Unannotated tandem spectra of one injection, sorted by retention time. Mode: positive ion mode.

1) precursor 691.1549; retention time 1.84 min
mz & I % \\
219.020 & 7 \\
237.026 & 7 \\
275.019 & 5 \\
289.042 & 4 \\
349.089 & 8 \\
365.056 & 36 \\
383.066 & 100 \\
384.068 & 20 \\
401.074 & 8 \\
691.153 & 10 \\

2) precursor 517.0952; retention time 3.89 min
mz & I % \\
135.043 & 19 \\
139.039 & 33 \\
163.038 & 98 \\
164.042 & 10 \\
181.048 & 10 \\
249.054 & 17 \\
267.062 & 5 \\
277.049 & 13 \\
279.063 & 5 \\
295.058 & 100 \\
296.062 & 8 \\
305.044 & 9 \\
323.056 & 79 \\
324.061 & 5 \\
355.040 & 7 \\
517.096 & 5 \\

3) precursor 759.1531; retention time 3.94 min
mz & I % \\
139.039 & 4 \\
163.039 & 9 \\
181.048 & 3 \\
182.053 & 3 \\
185.021 & 18 \\
203.032 & 4 \\
221.041 & 18 \\
353.061 & 3 \\
381.056 & 19 \\
382.065 & 3 \\
383.073 & 58 \\
384.077 & 10 \\
399.075 & 12 \\
401.047 & 4 \\
417.051 & 4 \\
561.098 & 4 \\
579.109 & 33 \\
580.115 & 7 \\
741.148 & 4 \\
759.150 & 100 \\

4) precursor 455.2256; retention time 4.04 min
mz & I % \\
385.183 & 100 \\
386.188 & 17 \\
387.190 & 5 \\
455.227 & 29 \\

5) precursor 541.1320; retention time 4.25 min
mz & I % \\
133.028 & 7 \\
135.043 & 13 \\
137.061 & 10 \\
139.034 & 9 \\
161.023 & 9 \\
162.031 & 6 \\
163.039 & 52 \\
164.043 & 5 \\
181.050 & 7 \\
187.040 & 8 \\
217.048 & 8 \\
279.069 & 10 \\
295.059 & 15 \\
297.074 & 19 \\
323.054 & 100 \\
324.061 & 13 \\
347.075 & 22 \\
348.079 & 4 \\
365.084 & 4 \\
541.133 & 96 \\

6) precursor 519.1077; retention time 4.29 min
mz & I % \\
163.038 & 11 \\
177.054 & 5 \\
271.060 & 100 \\
272.063 & 14 \\
273.067 & 4 \\
321.039 & 18 \\

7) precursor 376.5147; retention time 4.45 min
mz & I % \\
135.047 & 5 \\
139.039 & 12 \\
145.027 & 35 \\
146.033 & 7 \\
149.056 & 6 \\
177.055 & 100 \\
178.060 & 12 \\
189.092 & 5 \\
199.035 & 11 \\
201.089 & 21 \\
203.108 & 8 \\
273.114 & 6 \\

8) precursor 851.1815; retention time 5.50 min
mz & I % \\
135.044 & 4 \\
145.028 & 4 \\
163.038 & 100 \\
164.043 & 13 \\
293.046 & 12 \\
294.050 & 19 \\
295.055 & 6 \\
312.064 & 10 \\
330.076 & 7 \\
491.098 & 14 \\
492.105 & 29 \\
493.107 & 9 \\

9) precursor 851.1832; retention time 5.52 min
mz & I % \\
135.046 & 5 \\
163.039 & 100 \\
164.042 & 8 \\
181.052 & 6 \\
293.044 & 9 \\
294.051 & 35 \\
295.058 & 11 \\
311.056 & 4 \\
312.061 & 21 \\
313.067 & 6 \\
330.075 & 5 \\
455.081 & 4 \\
473.088 & 18 \\
474.090 & 6 \\
491.099 & 29 \\
492.105 & 73 \\
493.108 & 22 \\
653.130 & 14 \\
654.133 & 5 \\

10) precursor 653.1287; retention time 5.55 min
mz & I % \\
163.036 & 16 \\
180.044 & 8 \\
267.064 & 8 \\
293.044 & 14 \\
294.053 & 56 \\
295.060 & 56 \\
296.065 & 11 \\
311.056 & 18 \\
312.063 & 100 \\
313.067 & 19 \\
446.099 & 4 \\
455.078 & 9 \\
473.091 & 13 \\
474.087 & 4 \\
491.098 & 20 \\
492.106 & 40 \\
493.110 & 17 \\
653.124 & 4 \\

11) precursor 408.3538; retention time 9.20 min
mz & I % \\
86.096 & 7 \\
125.000 & 9 \\
184.044 & 5 \\
184.073 & 100 \\
185.077 & 5 \\
264.268 & 60 \\
265.268 & 10 \\
278.290 & 6 \\

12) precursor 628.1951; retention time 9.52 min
mz & I % \\
73.047 & 5 \\
91.058 & 5 \\
149.044 & 7 \\
167.053 & 6 \\
207.033 & 6 \\
223.063 & 57 \\
224.065 & 13 \\
225.042 & 16 \\
226.042 & 5 \\
227.039 & 4 \\
281.049 & 12 \\
285.009 & 45 \\
286.005 & 10 \\
287.009 & 8 \\
297.083 & 6 \\
299.063 & 55 \\
300.057 & 9 \\
301.065 & 7 \\
304.020 & 4 \\
341.024 & 10 \\
355.069 & 100 \\
356.071 & 28 \\
357.066 & 16 \\
358.069 & 4 \\
359.028 & 20 \\
360.027 & 6 \\
361.031 & 4 \\
371.102 & 18 \\
372.106 & 7 \\
373.086 & 6 \\
374.089 & 4 \\
429.081 & 6 \\
430.087 & 5 \\
625.036 & 8 \\

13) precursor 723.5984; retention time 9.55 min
mz & I % \\
184.074 & 1 \\
579.528 & 1 \\
723.601 & 100 \\

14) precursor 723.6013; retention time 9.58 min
mz & I % \\
184.073 & 1 \\
723.601 & 100 \\

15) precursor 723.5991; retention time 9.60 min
mz & I % \\
184.074 & 17 \\
579.525 & 4 \\
723.601 & 100 \\

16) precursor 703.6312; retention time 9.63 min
mz & I % \\
105.071 & 1 \\
184.073 & 29 \\
185.078 & 2 \\
384.326 & 16 \\
385.329 & 5 \\
401.353 & 8 \\
402.362 & 2 \\
603.532 & 3 \\
665.602 & 4 \\
666.598 & 2 \\
703.632 & 100 \\

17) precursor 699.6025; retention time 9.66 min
mz & I % \\
105.070 & 13 \\
184.075 & 17 \\
265.255 & 6 \\
355.297 & 8 \\
384.327 & 100 \\
385.328 & 27 \\
400.323 & 16 \\
401.320 & 8 \\
401.354 & 29 \\
402.353 & 9 \\
417.346 & 22 \\
418.346 & 7 \\
603.536 & 12 \\
665.597 & 14 \\
666.598 & 7 \\
681.595 & 18 \\
682.593 & 13 \\

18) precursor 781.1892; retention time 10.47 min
mz & I % \\
149.043 & 4 \\
167.056 & 6 \\
184.073 & 26 \\
185.074 & 3 \\
223.063 & 11 \\
224.063 & 5 \\
225.038 & 3 \\
227.042 & 3 \\
281.051 & 4 \\
285.008 & 10 \\
287.005 & 4 \\
297.083 & 5 \\
299.061 & 14 \\
300.060 & 10 \\
301.064 & 5 \\
341.030 & 4 \\
355.071 & 17 \\
356.073 & 14 \\
357.067 & 15 \\
358.071 & 5 \\
359.025 & 8 \\
360.027 & 4 \\
361.028 & 12 \\
362.029 & 3 \\
371.095 & 5 \\
372.112 & 5 \\
373.097 & 10 \\
429.091 & 5 \\
430.091 & 4 \\
431.088 & 6 \\
445.122 & 3 \\
447.121 & 3 \\
781.186 & 100 \\

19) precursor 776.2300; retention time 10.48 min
mz & I % \\
91.058 & 5 \\
149.046 & 9 \\
167.056 & 9 \\
223.064 & 41 \\
224.065 & 8 \\
225.044 & 12 \\
267.003 & 5 \\
281.053 & 12 \\
285.011 & 22 \\
286.008 & 6 \\
287.005 & 4 \\
297.083 & 10 \\
299.060 & 58 \\
300.059 & 16 \\
301.055 & 5 \\
341.013 & 8 \\
355.071 & 100 \\
356.071 & 37 \\
357.071 & 17 \\
358.065 & 6 \\
359.029 & 33 \\
360.032 & 13 \\
361.023 & 5 \\
371.101 & 39 \\
372.102 & 9 \\
373.091 & 8 \\
415.039 & 5 \\
429.091 & 21 \\
430.087 & 15 \\
431.098 & 5 \\
445.119 & 10 \\
503.119 & 4 \\

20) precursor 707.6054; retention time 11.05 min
mz & I % \\
184.072 & 1 \\
203.052 & 1 \\
705.574 & 1 \\
707.606 & 100 \\

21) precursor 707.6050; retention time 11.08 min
mz & I % \\
101.071 & 1 \\
705.411 & 1 \\
705.590 & 6 \\
707.606 & 100 \\

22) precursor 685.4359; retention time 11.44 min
mz & I % \\
683.563 & 5 \\
685.436 & 100 \\

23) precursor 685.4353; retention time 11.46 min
mz & I % \\
683.541 & 7 \\
685.435 & 100 \\

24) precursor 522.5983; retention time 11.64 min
mz & I % \\
298.349 & 4 \\
522.598 & 100 \\

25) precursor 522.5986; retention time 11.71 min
mz & I % \\
522.596 & 100 \\

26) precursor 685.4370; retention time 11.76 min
mz & I % \\
685.438 & 100 \\

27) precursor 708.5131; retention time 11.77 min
mz & I % \\
439.207 & 11 \\
495.268 & 55 \\
496.275 & 19 \\
551.330 & 81 \\
552.335 & 28 \\
553.330 & 9 \\
607.393 & 100 \\
608.392 & 33 \\
609.402 & 8 \\
663.456 & 86 \\
664.455 & 38 \\
665.461 & 10 \\

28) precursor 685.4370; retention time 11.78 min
mz & I % \\
685.437 & 100 \\

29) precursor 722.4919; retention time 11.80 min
mz & I % \\
495.266 & 12 \\
551.329 & 14 \\
552.333 & 5 \\
607.391 & 14 \\
608.394 & 6 \\
663.452 & 11 \\
664.457 & 5 \\
685.437 & 100 \\
686.442 & 25 \\

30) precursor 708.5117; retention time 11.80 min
mz & I % \\
439.205 & 12 \\
495.267 & 76 \\
496.272 & 17 \\
497.277 & 5 \\
551.330 & 96 \\
552.331 & 34 \\
553.335 & 6 \\
607.394 & 100 \\
608.394 & 33 \\
609.399 & 7 \\
663.454 & 100 \\
664.457 & 50 \\
665.457 & 10 \\
687.473 & 5 \\

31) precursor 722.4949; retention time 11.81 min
mz & I % \\
495.267 & 12 \\
496.270 & 5 \\
551.330 & 14 \\
552.331 & 6 \\
607.392 & 12 \\
608.394 & 5 \\
663.454 & 8 \\
685.436 & 100 \\
686.440 & 25 \\

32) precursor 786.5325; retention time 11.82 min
mz & I % \\
122.095 & 4 \\
123.092 & 16 \\
124.087 & 100 \\
125.083 & 30 \\
127.086 & 5 \\
184.073 & 4 \\
495.268 & 7 \\
551.330 & 5 \\
552.331 & 8 \\
607.349 & 4 \\
607.394 & 10 \\
608.402 & 4 \\
663.450 & 10 \\

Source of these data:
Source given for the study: food metagenome
MS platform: maXis
Run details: extract: ethanol-water; method: C18 reverse phase, positive ESI, maXis Impact HD; material: beverage
Data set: GFOP - Food - Plate1-26;28
